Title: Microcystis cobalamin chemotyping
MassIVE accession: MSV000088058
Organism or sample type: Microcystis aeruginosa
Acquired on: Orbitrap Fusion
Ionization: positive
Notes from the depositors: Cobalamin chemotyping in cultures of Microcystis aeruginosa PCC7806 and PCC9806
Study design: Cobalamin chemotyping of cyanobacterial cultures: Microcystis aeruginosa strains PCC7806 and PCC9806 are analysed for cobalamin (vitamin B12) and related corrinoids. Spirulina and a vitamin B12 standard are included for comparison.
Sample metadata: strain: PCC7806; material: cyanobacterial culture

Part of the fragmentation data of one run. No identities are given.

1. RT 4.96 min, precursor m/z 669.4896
55.984|3.0 87.044|16.6 88.891|4.6 89.060|11.9 133.086|8.0 150.129|4.4 157.119|4.3 193.936|4.0 231.097|4.5 236.122|5.1
335.879|6.6 335.913|7.2 343.306|6.5 443.321|5.1 569.473|11.6 651.476|7.8 669.489|100.0

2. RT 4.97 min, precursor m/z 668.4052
73.029|3.8 73.065|3.2 87.044|100.0 89.060|50.9 95.049|5.6 113.060|25.8 117.091|4.3 131.070|15.0 133.086|45.9 139.075|3.6
157.085|9.0 175.096|6.8 177.112|11.7 201.111|4.5 219.122|4.1

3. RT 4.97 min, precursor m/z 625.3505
76.953|5.7 87.044|29.4 88.048|5.3 89.060|10.8 133.086|12.1 159.807|6.0 224.023|5.8 239.095|9.8 324.188|9.9 512.266|21.9
625.352|100.0

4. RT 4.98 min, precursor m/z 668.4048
73.029|4.9 73.065|6.0 87.044|100.0 89.060|50.5 95.049|4.5 113.060|20.8 117.091|3.2 131.070|12.1 133.086|37.1 157.085|5.8
175.096|6.1 177.112|11.3 201.111|3.0

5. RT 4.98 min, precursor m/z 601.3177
70.066|100.0 86.097|46.7 157.097|15.9 167.081|61.9 185.092|73.7 201.123|14.5 202.119|10.3 245.185|25.4 270.108|12.9 280.165|52.1
298.176|25.6 312.118|13.2 339.129|69.4 357.139|31.3 424.218|17.0 429.270|87.2 452.213|65.8 470.224|57.9

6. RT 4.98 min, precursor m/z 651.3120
60.056|4.2 140.107|100.0 300.122|3.1 495.211|15.4 633.301|10.6 651.310|6.1

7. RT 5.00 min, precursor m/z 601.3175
70.066|100.0 86.097|52.0 157.096|16.5 167.081|61.1 185.092|72.3 201.123|14.2 245.185|29.7 270.108|16.1 270.181|12.3 280.165|50.0
298.175|37.3 339.129|70.6 357.139|30.6 411.259|12.5 424.218|18.2 429.270|90.1 452.213|70.2 470.223|64.8

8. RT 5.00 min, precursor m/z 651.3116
60.056|3.1 89.069|3.6 140.107|100.0 157.893|3.1 264.170|3.3 364.793|3.2 411.755|3.6 495.210|15.9 520.489|3.0 633.301|15.2

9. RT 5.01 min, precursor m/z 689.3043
136.075|2.3 140.107|57.5 144.113|1.7 171.124|8.5 286.212|2.5 311.207|30.3 328.233|4.0 334.083|4.7 671.274|2.9 689.304|100.0

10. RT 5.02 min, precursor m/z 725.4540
70.066|12.1 72.081|18.3 86.097|12.5 157.097|11.2 183.149|55.4 199.143|18.6 211.144|72.9 246.144|27.2 270.180|16.4 282.181|26.2
310.211|51.7 367.233|22.2 381.247|22.7 456.281|100.0 480.314|34.3 527.314|30.8 579.384|20.2 725.448|18.9

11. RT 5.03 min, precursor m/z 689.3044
122.096|1.9 136.075|2.2 140.107|57.8 141.110|4.7 171.123|6.8 286.212|1.9 311.207|29.1 328.232|2.8 334.083|2.8 671.274|5.0
689.303|100.0

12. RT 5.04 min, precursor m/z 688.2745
140.107|100.0 141.110|27.2 531.172|5.6 532.173|21.5 628.246|4.7 670.267|47.5 688.278|32.6
